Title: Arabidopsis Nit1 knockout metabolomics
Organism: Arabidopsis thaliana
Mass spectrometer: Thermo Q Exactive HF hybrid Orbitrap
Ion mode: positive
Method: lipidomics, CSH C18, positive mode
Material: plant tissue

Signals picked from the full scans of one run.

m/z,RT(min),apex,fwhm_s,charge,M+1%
642.604,7.46,6.1e5,5,-,-
747.681,7.48,1.6e6,5,1,73
1000.758,7.48,7.0e5,4,1,63
721.597,7.48,2.9e6,4,1,51
870.696,7.48,2.8e6,3,1,56
716.641,7.48,2.6e6,4,1,48
1026.775,7.48,1.3e6,3,1,55
789.616,7.48,1.3e6,3,1,37
640.588,7.48,9.9e5,4,-,-
816.724,7.48,9.0e5,3,1,63
810.678,7.48,8.6e5,4,-,-
575.504,7.48,8.5e5,3,1,37
909.529,7.48,7.7e5,6,1,41
641.592,7.48,7.1e5,3,-,-
900.669,7.48,6.1e5,3,1,54
191.071,7.48,6.1e5,9,-,-
645.544,7.48,6.1e5,8,-,-
425.802,7.48,5.8e5,3,2,46
787.601,7.51,2.7e6,4,1,58
763.677,7.51,9.5e5,4,1,56
798.713,7.51,7.8e5,5,1,70
811.681,7.51,6.3e5,5,1,45
666.605,7.51,2.1e6,4,1,43
1007.720,7.51,6.6e5,4,1,64
214.109,7.52,5.0e5,3,-,-
620.578,7.53,4.7e6,4,1,46
647.460,7.53,2.6e6,4,1,44
692.657,7.53,1.8e6,4,1,44
671.560,7.53,1.5e6,4,1,48
714.639,7.53,1.0e6,4,1,44
830.667,7.53,4.8e5,3,1,43
646.593,7.53,6.8e5,5,1,56
325.221,7.54,6.1e5,13,-,-
688.623,7.56,5.2e6,4,1,41
680.599,7.56,2.3e6,4,1,50
739.638,7.56,5.3e5,3,1,49
744.594,7.58,8.0e5,4,1,53
856.727,7.58,7.8e5,3,1,61
780.630,7.59,1.8e6,7,1,58
747.682,7.59,1.5e6,3,1,64
684.652,7.59,1.5e6,4,1,46
878.707,7.59,1.2e6,3,1,59
805.685,7.59,1.1e6,4,1,67
765.692,7.59,5.1e5,5,1,59
706.634,7.59,1.1e6,4,1,41
785.586,7.59,7.8e5,4,-,-
1059.749,7.59,4.9e5,4,1,64
159.031,7.60,1.1e6,41,-,-
847.644,7.62,2.1e6,4,1,61
413.267,7.62,1.7e6,10,-,-
436.343,7.62,8.1e5,13,-,-
682.614,7.62,6.4e5,5,1,49
671.560,7.63,5.5e5,4,1,56
141.001,7.64,4.2e6,23,-,-
214.080,7.64,1.6e6,9,-,-
163.133,7.64,1.7e6,15,1,12
842.688,7.66,4.1e6,3,1,57
822.623,7.66,2.8e6,3,1,65
413.802,7.66,1.1e6,6,2,55
826.597,7.66,1.0e6,5,1,54
666.604,7.66,9.1e5,4,1,62
1030.642,7.66,8.8e5,3,1,67
383.368,7.66,8.6e5,3,1,32
670.615,7.66,8.6e5,3,1,51
716.641,7.66,7.4e5,3,1,49
872.619,7.66,6.6e5,6,-,-
653.588,7.66,6.3e5,3,-,-
899.606,7.67,8.6e5,3,1,52
425.378,7.67,8.6e5,4,1,36
860.646,7.67,5.8e5,3,1,31
635.577,7.67,5.5e5,3,1,60
1001.763,7.67,5.0e5,4,-,-
732.667,7.68,4.0e6,3,1,55
854.690,7.68,2.1e6,3,1,62
192.163,7.68,1.8e6,4,2,18
192.414,7.68,1.0e6,4,-,-
207.159,7.68,4.9e5,3,-,-
191.107,7.68,4.9e5,4,-,-
151.076,7.69,3.6e6,4,1,10
886.736,7.69,2.5e6,4,-,-
908.718,7.69,2.4e6,5,1,62
789.595,7.69,1.6e6,6,1,44
766.652,7.69,1.5e6,5,1,53
192.169,7.69,1.2e6,4,2,18
859.644,7.69,1.1e6,3,-,-
1000.758,7.69,9.8e5,3,-,-
407.368,7.69,7.1e5,8,-,-
192.420,7.69,6.8e5,4,-,-
397.384,7.69,6.7e5,4,-,-
549.489,7.69,5.8e5,3,-,-
769.489,7.69,5.6e5,6,-,-
690.508,7.69,5.0e5,6,-,-
795.677,7.69,4.9e5,3,-,-
214.074,7.69,6.5e5,14,-,-
888.742,7.70,5.0e5,4,-,-
522.562,7.71,1.7e6,4,1,40
817.727,7.71,5.4e5,3,1,50
630.598,7.73,3.7e6,3,1,48
887.738,7.73,1.4e6,4,-,-
882.029,7.73,1.3e6,3,2,90
892.245,7.73,1.0e6,3,1,88
162.149,7.73,9.3e5,3,-,-
448.841,7.73,9.0e5,4,2,62
750.630,7.73,7.7e5,4,-,-
816.723,7.73,6.9e5,4,-,-
162.153,7.73,6.3e5,3,-,-
896.674,7.73,6.2e5,4,1,70
781.635,7.73,5.6e5,6,-,-
653.564,7.74,2.6e6,3,1,56
209.081,7.74,9.3e5,3,-,-
895.539,7.74,8.9e5,3,2,54
191.071,7.74,7.6e5,3,-,-
895.037,7.74,4.9e5,4,-,-
150.027,7.74,2.8e6,16,-,-
633.544,7.76,8.1e5,5,1,47
800.730,7.77,1.4e6,5,-,-
425.802,7.77,5.6e5,14,-,-
214.102,7.78,1.2e6,4,-,-
805.684,7.79,7.6e5,4,1,61
646.593,7.79,7.5e5,6,1,54
801.733,7.79,7.5e5,5,-,-
784.550,7.80,4.1e6,5,1,52
392.779,7.80,1.0e6,5,2,45
395.368,7.80,8.1e5,6,1,41
749.624,7.80,7.9e5,6,-,-
789.618,7.80,7.7e5,3,1,56
821.628,7.80,7.0e5,3,-,-
1164.841,7.80,6.7e5,3,1,71
722.646,7.80,6.6e5,3,1,53
816.673,7.80,6.1e5,4,1,52
785.664,7.80,5.1e5,4,1,57
1186.823,7.80,4.9e5,3,1,63
835.644,7.80,2.6e6,3,1,57
214.080,7.81,1.4e6,14,-,-
830.689,7.82,2.2e6,5,1,58
775.680,7.82,1.7e6,4,1,62
770.725,7.82,1.1e6,5,-,-
782.646,7.86,2.7e6,5,1,59
771.728,7.86,7.4e5,4,-,-
787.601,7.86,6.3e5,5,1,70
425.290,7.86,5.8e5,4,-,-
397.383,7.86,4.6e6,4,1,31
1002.775,7.86,9.6e5,4,1,69
575.505,7.87,7.7e5,4,1,49
813.623,7.88,1.6e6,4,1,60
632.599,7.88,7.3e5,4,1,49
690.639,7.88,2.8e6,4,1,43
854.665,7.88,1.3e6,4,1,62
586.593,7.88,9.5e5,3,1,50
765.618,7.88,6.9e5,4,-,-
551.556,7.88,5.6e5,3,1,46
685.666,7.88,4.9e5,3,1,58
710.667,7.89,4.4e6,6,1,56
680.657,7.89,2.8e6,3,1,49
597.489,7.89,1.6e6,3,1,54
747.609,7.89,1.5e6,4,1,44
409.384,7.89,1.5e6,3,1,34
595.473,7.89,1.4e6,3,1,47
896.675,7.89,1.1e6,4,1,59
702.639,7.89,8.0e5,3,1,45
1032.841,7.89,7.8e5,6,1,67
813.571,7.89,5.8e5,4,1,82
715.640,7.89,5.6e5,4,1,56
808.549,7.89,5.4e5,5,1,45
846.696,7.89,4.9e5,3,1,50
1071.329,7.89,4.9e5,3,1,82
214.102,7.91,1.3e6,9,-,-
141.001,7.91,3.9e6,8,-,-
226.561,7.93,3.2e6,3,-,-
958.271,7.93,3.0e6,3,1,75
226.811,7.93,2.9e6,3,-,-
957.273,7.93,2.8e6,3,-,-
933.273,7.93,2.7e6,3,1,75
227.061,7.93,2.6e6,3,2,24
784.661,7.93,2.4e6,4,1,49
732.648,7.93,2.0e6,4,1,60
226.568,7.93,2.0e6,3,-,-
226.818,7.93,1.7e6,3,-,-
907.155,7.93,1.6e6,3,-,-
908.153,7.93,1.6e6,3,1,54
227.068,7.93,1.5e6,3,-,-
227.310,7.93,1.5e6,3,2,14
891.239,7.93,1.1e6,3,1,78
976.337,7.93,9.8e5,2,1,93
227.318,7.93,8.7e5,3,-,-
907.345,7.93,2.0e6,3,1,91
789.618,7.93,1.1e6,4,1,69
304.211,7.93,7.2e5,3,-,-
219.048,7.96,7.6e5,20,-,-
325.221,7.97,6.6e5,20,-,-
226.952,7.97,5.6e5,7,-,-
414.270,7.98,5.5e5,4,-,-
1035.749,7.98,5.4e5,4,-,-
413.267,8.00,2.1e6,7,-,-
302.145,8.00,1.5e6,7,1,13
636.572,8.00,1.4e6,4,1,51
842.665,8.00,8.7e5,4,1,55
436.343,8.00,8.3e5,19,1,32
878.521,8.00,8.0e5,3,2,143
922.733,8.01,2.4e6,3,1,57
